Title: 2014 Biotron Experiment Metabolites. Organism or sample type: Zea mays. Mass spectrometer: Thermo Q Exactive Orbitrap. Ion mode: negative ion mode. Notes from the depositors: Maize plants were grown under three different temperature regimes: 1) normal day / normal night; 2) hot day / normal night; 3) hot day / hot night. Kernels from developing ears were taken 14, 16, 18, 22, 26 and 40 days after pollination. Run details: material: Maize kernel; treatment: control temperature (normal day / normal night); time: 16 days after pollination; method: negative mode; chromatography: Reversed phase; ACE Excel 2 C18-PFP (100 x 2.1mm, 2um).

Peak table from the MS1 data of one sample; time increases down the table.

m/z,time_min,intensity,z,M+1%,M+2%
261.0729,1.65,1.2e5,-,-,-
338.0659,1.65,1.2e5,1,15,-
326.0424,1.65,6.0e4,-,-,-
249.0549,1.65,5.5e4,-,-,-
445.1561,1.65,5.3e4,-,-,-
309.0741,1.65,5.0e4,-,-,-
344.0322,1.65,4.6e4,-,-,-
320.8859,1.65,3.8e4,-,-,-
401.0936,1.65,2.9e4,-,-,-
506.9894,1.65,2.8e4,-,-,-
349.0716,1.65,2.8e4,-,-,-
243.9468,1.65,2.8e4,-,-,-
673.0874,1.65,2.8e4,-,-,-
218.0283,1.65,2.4e4,-,-,-
360.0486,1.65,2.4e4,-,-,-
304.0606,1.67,2.9e5,-,-,-
305.0689,1.67,1.3e5,-,-,-
635.1435,1.67,1.3e5,1,27,-
311.0977,1.67,1.1e5,-,-,-
440.0346,1.67,6.6e4,1,31,-
293.0490,1.67,6.1e4,-,-,-
189.8890,1.67,5.6e4,-,-,-
388.0098,1.67,4.5e4,-,-,-
370.0459,1.67,4.4e4,-,-,-
386.0166,1.67,4.0e4,-,-,-
404.1050,1.67,3.4e4,-,-,-
526.0050,1.67,3.0e4,-,-,-
636.1395,1.67,2.9e4,-,-,-
173.9373,1.67,2.9e4,-,-,-
124.9838,1.67,2.6e4,-,-,-
322.8977,1.67,2.6e4,-,-,-
191.9308,1.67,2.5e4,-,-,-
414.0111,1.68,6.1e4,-,-,-
85.0037,1.68,3.8e4,-,-,-
434.0201,1.68,3.7e4,-,-,-
486.0143,1.68,3.2e4,-,-,-
429.1244,1.68,2.8e4,-,-,-
103.0145,1.68,2.4e4,-,-,-
404.0453,1.69,1.4e5,-,-,-
613.1590,1.69,1.2e5,1,25,-
464.0337,1.69,7.6e4,-,-,-
199.9363,1.69,6.3e4,-,-,-
128.9752,1.69,4.6e4,-,-,-
697.1018,1.69,4.6e4,-,-,-
502.1784,1.69,4.3e4,-,-,-
611.1443,1.69,4.3e4,-,-,-
272.0885,1.69,4.0e4,-,-,-
679.1066,1.69,3.9e4,-,-,-
481.9988,1.69,2.3e4,-,-,-
653.1382,1.70,2.1e5,1,29,-
418.0533,1.70,2.0e5,-,-,-
359.9964,1.70,9.8e4,1,18,-
330.0526,1.70,8.7e4,-,-,-
251.0769,1.70,5.8e4,-,-,-
657.1221,1.70,5.6e4,-,-,-
418.0272,1.70,5.2e4,-,-,-
708.1041,1.70,4.7e4,-,-,-
337.0776,1.70,4.2e4,-,-,-
174.9344,1.70,4.0e4,-,-,-
217.0297,1.70,3.9e4,-,-,-
350.0394,1.70,3.6e4,-,-,-
260.8731,1.70,3.2e4,-,-,-
412.0163,1.70,3.0e4,-,-,-
540.0529,1.70,2.5e4,-,-,-
675.1237,1.72,1.2e5,1,22,-
662.1028,1.72,7.2e4,-,-,-
228.0485,1.72,5.5e4,-,-,-
96.0086,1.72,4.8e4,-,-,-
180.8999,1.72,4.5e4,-,-,-
327.0497,1.72,4.3e4,-,-,-
137.0243,1.72,3.3e4,-,-,-
142.0510,1.72,2.3e4,-,-,-
178.9776,1.73,8.5e4,-,-,-
427.9851,1.73,5.1e4,-,-,-
268.9530,1.73,4.4e4,-,-,-
92.9744,1.73,2.6e4,-,-,-
215.0320,1.74,1.1e5,-,-,-
527.9686,1.74,4.1e4,-,-,-
205.0348,1.74,3.6e4,-,-,-
144.9920,1.74,2.9e4,-,-,-
134.9903,1.74,2.6e4,-,-,-
164.9272,1.75,1.1e5,-,-,-
178.9576,1.75,6.5e4,-,-,-
201.9688,1.75,5.3e4,-,-,-
254.9269,1.75,4.4e4,-,-,-
688.1695,1.75,3.7e4,-,-,-
241.0119,1.75,3.3e4,-,-,-
84.0086,1.75,3.2e4,-,-,-
136.0152,1.75,2.3e4,-,-,-
126.9794,1.77,9.0e4,-,-,-
196.9202,1.77,8.9e4,-,-,-
663.1061,1.77,4.8e4,1,32,-
102.9486,1.77,4.6e4,-,-,-
206.9732,1.77,4.3e4,-,-,-
222.9194,1.77,3.3e4,-,-,-
240.9102,1.77,3.3e4,-,-,-
550.0158,1.77,2.8e4,-,-,-
204.9024,1.77,2.7e4,-,-,-
730.0844,1.77,2.7e4,-,-,-
376.9016,1.77,2.5e4,-,-,-
